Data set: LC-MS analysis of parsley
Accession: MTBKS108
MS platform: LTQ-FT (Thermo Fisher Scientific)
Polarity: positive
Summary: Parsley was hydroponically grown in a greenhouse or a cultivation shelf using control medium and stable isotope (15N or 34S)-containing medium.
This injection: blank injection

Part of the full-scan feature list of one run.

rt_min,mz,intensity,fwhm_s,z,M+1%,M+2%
44.18,249.206,8.1e3,32,-,-,-
44.18,581.547,4.4e3,18,-,-,-
44.18,526.165,4.3e3,30,-,-,-
44.38,526.157,5.8e3,21,-,-,-
44.38,649.958,5.7e3,28,-,-,-
44.41,324.207,9.7e3,148,-,-,-
44.53,526.173,4.8e3,34,-,-,-
44.57,306.191,6.1e3,94,-,-,-
44.68,581.580,6.5e3,30,-,-,-
44.68,526.192,5.1e3,32,-,-,-
44.76,249.206,8.2e3,9,-,-,-
44.76,736.661,4.2e3,21,-,-,-
44.91,581.554,4.9e3,9,-,-,-
44.91,526.170,4.8e3,11,-,-,-
44.91,649.970,4.5e3,14,-,-,-
44.95,480.431,4.5e3,39,-,-,-
44.99,526.186,6.3e3,30,-,-,-
44.99,690.613,4.6e3,34,-,-,-
45.06,249.206,8.5e3,21,1,20,-
45.18,649.977,5.3e3,9,-,-,-
45.22,584.356,4.9e3,25,2,56,-
45.22,736.668,4.4e3,35,-,-,-
45.22,198.185,4.2e3,74,-,-,-
45.26,581.587,6.6e3,32,-,-,-
45.26,650.004,6.2e3,35,-,-,-
45.26,526.199,5.8e3,37,-,-,-
45.26,613.894,4.4e3,35,-,-,-
45.33,581.569,5.1e3,12,-,-,-
45.33,287.222,5.1e3,58,-,-,-
45.37,324.207,9.5e3,117,-,-,-
45.37,249.206,9.0e3,16,-,-,-
45.37,392.287,5.6e3,19,-,-,-
45.41,526.184,4.3e3,19,-,-,-
45.45,480.440,4.4e3,32,-,-,-
45.49,249.206,8.0e3,19,-,-,-
45.49,606.369,7.1e3,21,2,58,-
45.49,650.033,6.1e3,28,-,-,-
45.49,480.463,4.3e3,12,-,-,-
45.57,581.593,6.2e3,30,-,-,-
45.57,650.018,5.8e3,12,-,-,-
45.68,306.191,4.2e3,14,-,-,-
45.72,581.608,5.6e3,9,-,-,-
45.76,581.575,4.7e3,16,-,-,-
45.84,628.382,8.2e3,19,2,58,-
45.88,650.018,5.3e3,16,-,-,-
45.88,287.221,4.5e3,23,1,25,-
45.88,306.191,4.3e3,26,-,-,-
45.99,249.206,8.6e3,49,1,22,-
45.99,581.612,5.4e3,9,-,-,-
45.99,526.222,5.3e3,14,-,-,-
46.03,266.232,9.6e3,97,1,14,-
46.15,650.395,9.1e3,21,2,64,-
46.19,526.204,5.5e3,51,-,-,-
46.26,526.197,5.6e3,26,-,-,-
46.34,436.342,5.0e3,33,-,-,-
46.38,650.001,5.4e3,49,-,-,-
46.42,581.584,6.1e3,14,-,-,-
46.42,613.892,4.4e3,42,-,-,-
46.50,672.408,9.9e3,16,2,64,-
46.54,581.600,5.6e3,30,-,-,-
46.54,287.221,4.9e3,26,-,-,-
46.62,581.607,6.4e3,9,-,-,-
46.62,650.026,5.7e3,26,-,-,-
46.62,526.214,5.7e3,28,-,-,-
46.65,436.342,5.3e3,26,-,-,-
46.69,650.014,4.8e3,19,-,-,-
46.77,694.421,7.6e3,16,2,88,-
46.89,526.196,5.9e3,35,-,-,-
46.89,613.898,4.2e3,26,-,-,-
46.89,198.185,4.2e3,88,-,-,-
47.01,249.206,8.0e3,12,-,-,-
47.01,480.442,4.4e3,30,-,-,-
47.01,690.624,4.3e3,19,-,-,-
47.04,649.995,6.2e3,12,-,-,-
47.04,581.575,6.1e3,21,-,-,-
47.04,526.189,5.6e3,21,-,-,-
47.04,352.233,4.5e3,33,-,-,-
47.04,613.885,4.5e3,19,-,-,-
47.08,716.434,7.4e3,19,2,58,-
47.08,649.977,4.3e3,21,-,-,-
47.12,736.665,4.3e3,35,-,-,-
47.16,650.002,4.9e3,7,-,-,-
47.24,436.342,5.4e3,134,1,36,-
47.28,526.204,5.4e3,46,-,-,-
47.28,352.233,4.3e3,14,-,-,-
47.35,738.447,5.2e3,16,2,68,-
47.39,249.206,8.5e3,32,-,-,-
47.39,287.222,5.2e3,49,1,23,-
47.43,526.186,5.9e3,14,-,-,-
47.43,736.651,4.3e3,12,-,-,-
47.51,526.196,5.6e3,21,-,-,-
47.51,649.999,5.4e3,30,-,-,-
47.51,736.663,4.6e3,26,-,-,-
47.59,352.233,4.3e3,14,-,-,-
47.70,736.678,4.2e3,46,-,-,-
47.74,581.593,6.5e3,46,-,-,-
47.97,249.206,7.8e3,11,1,18,-
48.04,581.610,5.7e3,27,-,-,-
48.04,650.032,4.9e3,11,-,-,-
48.08,650.030,5.4e3,23,-,-,-
48.12,581.624,6.2e3,14,-,-,-
48.12,526.234,6.1e3,14,-,-,-
48.12,352.233,5.1e3,43,1,22,-
48.16,480.453,4.7e3,78,-,-,-
48.16,198.185,4.2e3,80,-,-,-
48.20,650.016,6.5e3,18,-,-,-
48.20,581.593,6.4e3,14,-,-,-
48.20,613.905,4.5e3,25,-,-,-
48.20,736.684,4.4e3,30,-,-,-
48.20,480.447,4.3e3,18,-,-,-
48.23,202.144,4.6e3,11,-,-,-
48.27,249.206,8.5e3,21,1,15,-
48.27,581.599,6.5e3,66,-,-,-
48.35,581.622,5.8e3,11,-,-,-
48.35,526.230,5.6e3,11,-,-,-
48.35,650.044,5.2e3,11,-,-,-
48.42,249.206,9.6e3,14,1,15,-
48.46,581.606,6.3e3,16,-,-,-
48.46,650.031,5.8e3,27,-,-,-
48.46,526.216,5.6e3,27,-,-,-
48.46,1381.259,4.4e3,30,-,-,-
48.46,480.458,4.4e3,46,-,-,-
48.46,736.698,4.3e3,23,-,-,-
48.54,613.912,4.6e3,48,-,-,-
48.58,249.206,9.5e3,34,1,18,-
48.58,227.983,6.6e3,14,-,-,-
48.58,199.988,6.6e3,23,-,-,-
48.58,352.233,4.7e3,30,-,-,-
48.73,581.582,4.6e3,9,-,-,-
48.77,526.207,5.1e3,32,-,-,-
48.84,581.610,5.7e3,9,-,-,-
48.84,526.221,5.5e3,32,-,-,-
48.96,581.570,6.3e3,9,-,-,-
48.96,526.184,6.0e3,11,-,-,-
49.11,581.561,5.6e3,14,-,-,-
49.11,649.977,4.9e3,21,-,-,-
49.15,352.233,4.9e3,26,1,24,-
49.15,613.888,4.5e3,24,-,-,-
49.19,526.199,5.2e3,26,-,-,-
49.24,249.206,8.7e3,19,-,-,-
49.28,581.587,5.8e3,35,-,-,-
49.35,352.233,4.3e3,37,-,-,-
49.43,581.594,6.5e3,11,-,-,-
49.43,526.206,5.7e3,19,-,-,-
49.43,650.016,5.4e3,18,-,-,-
49.43,690.632,4.2e3,35,-,-,-
49.47,287.222,5.3e3,127,-,-,-
49.54,249.206,7.8e3,14,-,-,-
49.58,581.568,6.7e3,11,-,-,-
49.58,526.181,6.5e3,16,-,-,-
49.58,649.985,5.7e3,14,-,-,-
49.58,613.874,4.7e3,18,-,-,-
49.81,581.560,5.4e3,14,-,-,-
49.81,649.977,4.6e3,18,-,-,-
49.93,249.206,8.7e3,73,-,-,-
50.04,650.028,5.4e3,18,-,-,-
50.08,581.604,7.2e3,16,-,-,-
50.08,480.457,5.1e3,21,-,-,-
50.08,613.912,4.8e3,23,-,-,-
50.08,736.692,4.5e3,14,-,-,-
50.08,552.523,4.2e3,35,-,-,-
50.12,526.212,7.0e3,25,-,-,-
50.12,1381.247,4.6e3,16,-,-,-
50.20,650.020,6.7e3,14,-,-,-
50.23,581.598,5.8e3,14,-,-,-
50.27,581.588,6.1e3,28,-,-,-
50.27,736.674,4.3e3,41,-,-,-
50.35,526.191,5.9e3,7,-,-,-
50.35,480.437,4.5e3,11,-,-,-
50.46,581.559,5.6e3,11,-,-,-
50.46,649.973,5.0e3,9,-,-,-
50.46,526.175,4.6e3,21,-,-,-
50.46,287.221,4.6e3,30,-,-,-
50.54,581.581,7.1e3,14,-,-,-
50.54,526.194,6.9e3,9,-,-,-
50.54,650.008,6.0e3,44,-,-,-
50.54,480.439,5.3e3,9,-,-,-
50.54,613.890,4.7e3,14,-,-,-
50.54,1381.199,4.5e3,34,-,-,-
50.58,650.000,7.0e3,14,-,-,-
50.65,480.445,4.4e3,44,-,-,-
50.81,581.581,6.1e3,16,-,-,-
50.81,650.000,5.5e3,25,-,-,-
50.81,526.197,5.4e3,21,-,-,-
50.85,392.287,6.8e3,173,-,-,-
50.88,650.039,6.3e3,16,-,-,-
50.88,526.225,5.7e3,18,-,-,-
50.88,227.983,4.6e3,25,-,-,-
51.15,581.601,7.4e3,28,-,-,-
51.15,650.022,6.4e3,46,-,-,-
51.15,613.914,4.9e3,37,-,-,-
51.15,480.454,4.7e3,25,-,-,-
51.15,736.686,4.4e3,18,-,-,-
51.27,249.206,8.5e3,64,-,-,-
51.34,581.587,5.8e3,39,-,-,-
51.38,581.609,7.0e3,66,-,-,-
51.38,650.030,6.1e3,34,-,-,-
51.38,613.922,4.7e3,18,-,-,-
51.38,736.696,4.7e3,76,-,-,-
51.46,480.462,4.6e3,21,-,-,-
51.53,526.198,5.4e3,41,-,-,-
51.57,287.222,4.9e3,43,-,-,-
51.61,198.185,4.6e3,80,-,-,-
51.69,480.451,4.9e3,27,-,-,-
51.72,526.206,6.8e3,18,-,-,-
51.72,392.287,5.9e3,53,-,-,-
51.72,736.682,4.7e3,30,-,-,-
51.80,249.206,8.9e3,11,-,-,-
51.80,581.595,7.5e3,25,-,-,-
51.80,650.015,6.5e3,18,-,-,-
51.80,613.904,4.7e3,18,-,-,-
51.80,690.641,4.7e3,27,-,-,-
51.80,1381.237,4.7e3,39,-,-,-
51.80,552.514,4.3e3,16,-,-,-
51.88,736.701,4.9e3,9,-,-,-
51.91,287.221,4.8e3,16,-,-,-
51.99,581.583,5.4e3,9,-,-,-
51.99,526.194,4.8e3,14,-,-,-
51.99,650.003,4.7e3,9,-,-,-
52.10,480.462,4.4e3,21,-,-,-
52.14,526.216,6.6e3,85,-,-,-
52.14,581.600,6.1e3,14,-,-,-
52.18,249.206,9.4e3,32,-,-,-
52.22,581.611,6.4e3,21,-,-,-
52.22,1381.270,4.3e3,14,-,-,-
52.37,650.016,6.1e3,21,-,-,-
52.41,581.593,5.1e3,11,-,-,-
52.45,581.583,5.4e3,18,-,-,-
52.45,526.195,4.8e3,14,-,-,-
52.52,249.206,7.4e3,9,-,-,-
52.52,650.026,5.9e3,18,-,-,-
52.56,526.211,6.1e3,7,-,-,-
52.56,480.455,4.8e3,16,-,-,-
52.56,613.914,4.6e3,23,-,-,-
52.56,1381.242,4.3e3,21,-,-,-
52.60,581.598,7.0e3,21,-,-,-
52.64,249.206,9.3e3,32,-,-,-
52.64,581.607,6.5e3,18,-,-,-
52.72,650.044,6.2e3,9,-,-,-
52.72,613.925,4.9e3,25,-,-,-
52.72,480.469,4.8e3,11,-,-,-
52.72,736.705,4.4e3,27,-,-,-
52.72,1381.281,4.3e3,9,-,-,-
52.79,526.236,5.3e3,16,-,-,-
52.79,650.052,5.0e3,27,-,-,-
52.90,581.615,7.3e3,23,-,-,-
52.90,526.223,6.2e3,23,-,-,-
53.02,224.185,6.6e3,18,-,-,-
53.02,581.585,4.9e3,14,-,-,-
53.02,1381.236,4.2e3,14,-,-,-
53.05,216.159,7.7e3,18,1,19,-
53.05,392.287,6.7e3,178,-,-,-
53.09,198.185,4.7e3,68,-,-,-
53.09,690.646,4.6e3,27,-,-,-
53.13,216.159,9.6e3,25,1,16,-
53.24,249.206,8.1e3,16,1,16,-
53.24,514.348,6.6e3,20,-,-,-
53.28,207.159,8.2e3,13,1,14,-
53.32,526.202,5.6e3,18,-,-,-
53.36,581.593,6.3e3,14,-,-,-
53.47,581.624,6.4e3,12,-,-,-
53.47,526.232,5.9e3,12,-,-,-
53.47,480.474,4.4e3,32,-,-,-
53.51,249.206,8.7e3,16,-,-,-
53.55,480.457,4.8e3,52,-,-,-
53.66,324.207,9.8e3,442,-,-,-
53.66,526.219,5.5e3,7,-,-,-
53.70,198.185,4.6e3,43,-,-,-
53.70,1381.234,4.4e3,20,-,-,-
53.74,581.600,7.9e3,36,-,-,-
53.74,526.212,7.3e3,34,-,-,-
53.74,650.026,6.6e3,23,-,-,-
53.74,613.913,4.9e3,52,-,-,-
53.74,736.691,4.8e3,27,-,-,-
53.74,690.652,4.2e3,41,-,-,-
53.77,552.521,4.2e3,39,-,-,-
53.81,650.018,6.7e3,57,-,-,-
53.81,613.906,5.3e3,16,-,-,-
53.81,198.185,4.6e3,14,-,-,-
53.81,736.681,4.5e3,20,-,-,-
53.85,249.206,9.4e3,20,-,-,-
53.85,526.207,5.8e3,9,-,-,-
53.89,526.221,5.0e3,11,-,-,-
53.92,581.608,6.8e3,16,-,-,-
53.92,480.463,4.9e3,9,-,-,-
53.96,249.206,9.4e3,11,-,-,-
54.00,224.186,5.4e3,39,-,-,-
54.08,581.602,5.8e3,48,-,-,-
54.15,526.228,5.4e3,23,-,-,-
54.19,581.621,6.3e3,25,-,-,-
54.19,613.931,4.2e3,39,-,-,-
54.27,581.589,6.7e3,32,-,-,-
54.27,526.199,6.0e3,14,-,-,-
54.27,650.006,5.5e3,16,-,-,-
54.50,249.206,9.1e3,23,1,19,-
54.50,581.613,7.4e3,18,-,-,-
54.50,526.222,7.0e3,16,-,-,-
54.50,480.465,4.8e3,28,-,-,-
54.61,581.630,6.2e3,11,-,-,-
54.69,581.588,5.8e3,9,-,-,-
54.69,526.199,5.6e3,11,-,-,-
54.69,650.005,4.7e3,16,-,-,-
54.72,526.203,4.8e3,14,-,-,-
54.72,650.013,4.4e3,16,-,-,-
54.76,287.222,5.0e3,12,-,-,-
54.84,690.651,4.2e3,73,-,-,-
54.88,650.043,6.1e3,25,-,-,-
54.92,581.609,7.4e3,27,-,-,-
54.92,526.223,6.3e3,20,-,-,-
54.92,650.035,5.8e3,14,-,-,-
54.92,480.464,5.0e3,21,-,-,-
54.92,613.921,4.8e3,23,-,-,-
54.99,224.185,4.5e3,55,-,-,-
54.99,480.470,4.2e3,30,-,-,-
55.03,650.027,5.8e3,14,-,-,-
55.03,736.693,4.5e3,14,-,-,-
55.11,650.054,6.2e3,11,-,-,-
55.29,480.463,5.0e3,11,-,-,-
55.33,324.207,8.9e3,144,1,24,-
55.37,480.454,4.9e3,27,-,-,-
55.48,581.581,5.9e3,14,-,-,-
55.52,581.597,7.5e3,16,-,-,-
55.52,690.648,4.2e3,30,-,-,-
55.56,249.206,9.3e3,89,-,-,-
55.67,581.584,7.6e3,16,-,-,-
55.67,526.197,6.9e3,16,-,-,-
55.67,650.002,5.8e3,20,-,-,-
55.67,480.443,4.8e3,25,-,-,-
55.67,552.509,4.2e3,18,-,-,-
55.71,736.680,5.2e3,30,-,-,-
55.75,526.204,6.8e3,11,-,-,-
55.75,581.591,6.8e3,16,-,-,-
55.75,650.013,6.0e3,14,-,-,-
55.75,613.898,5.3e3,20,-,-,-
55.75,480.448,4.8e3,20,-,-,-
55.75,690.637,4.4e3,16,-,-,-
55.86,581.600,6.1e3,9,-,-,-
55.86,650.022,5.2e3,7,-,-,-
55.90,224.186,4.7e3,61,-,-,-
55.94,581.607,7.7e3,16,-,-,-
55.94,526.223,6.1e3,23,-,-,-
55.94,690.655,4.5e3,32,-,-,-
55.98,480.460,4.9e3,18,-,-,-
56.02,526.216,6.8e3,32,-,-,-
56.02,650.029,6.4e3,18,-,-,-
56.02,613.915,5.0e3,18,-,-,-
56.02,198.185,4.6e3,167,-,-,-
56.09,392.287,6.5e3,62,-,-,-
56.09,581.618,5.8e3,30,-,-,-
56.09,650.041,5.5e3,43,-,-,-
56.20,650.062,5.3e3,23,-,-,-
56.20,526.243,5.2e3,19,-,-,-
56.26,581.624,6.8e3,23,-,-,-
56.26,526.232,6.2e3,10,-,-,-
56.26,650.048,5.4e3,10,-,-,-
56.26,613.934,4.6e3,19,-,-,-
56.26,736.719,4.4e3,17,-,-,-
56.29,224.186,4.7e3,78,-,-,-
56.41,526.210,5.3e3,18,-,-,-
56.44,581.587,6.8e3,21,-,-,-
56.44,650.009,6.3e3,14,-,-,-
56.44,526.202,6.1e3,26,-,-,-
56.44,613.900,4.5e3,26,-,-,-
56.59,392.287,6.3e3,184,-,-,-
56.59,526.220,5.7e3,18,-,-,-
56.59,736.699,4.4e3,39,-,-,-
56.63,581.607,7.1e3,16,-,-,-
56.71,581.594,6.3e3,11,-,-,-
56.71,613.907,4.7e3,34,-,-,-
56.71,480.449,4.5e3,14,-,-,-
56.74,650.020,6.0e3,16,-,-,-
56.78,581.610,5.9e3,9,-,-,-
56.94,249.206,8.0e3,18,-,-,-
56.98,526.237,5.5e3,14,-,-,-
56.98,613.939,4.6e3,18,-,-,-
56.98,736.724,4.3e3,14,-,-,-
57.05,581.618,5.8e3,23,-,-,-
57.05,526.227,5.2e3,27,-,-,-
57.09,249.206,8.2e3,37,-,-,-
57.09,736.702,4.3e3,32,-,-,-
57.13,581.608,6.9e3,59,-,-,-
57.13,650.040,5.3e3,27,-,-,-
57.13,1381.267,4.5e3,18,-,-,-
57.20,526.215,6.1e3,25,-,-,-
57.20,613.917,4.6e3,16,-,-,-
57.28,650.029,6.3e3,23,-,-,-
57.28,480.460,4.5e3,20,-,-,-
57.32,736.693,4.4e3,64,-,-,-
57.39,198.185,4.2e3,39,-,-,-
57.43,650.053,6.3e3,9,-,-,-
57.43,526.235,6.1e3,9,-,-,-
57.43,480.478,4.4e3,28,-,-,-
57.43,736.718,4.2e3,14,-,-,-
57.51,526.201,4.8e3,9,-,-,-
57.58,581.590,6.7e3,21,-,-,-
57.58,650.013,6.5e3,23,-,-,-
57.58,613.903,4.8e3,27,-,-,-
57.58,1381.235,4.7e3,23,-,-,-
57.58,736.679,4.7e3,23,-,-,-
57.74,224.186,4.5e3,32,-,-,-
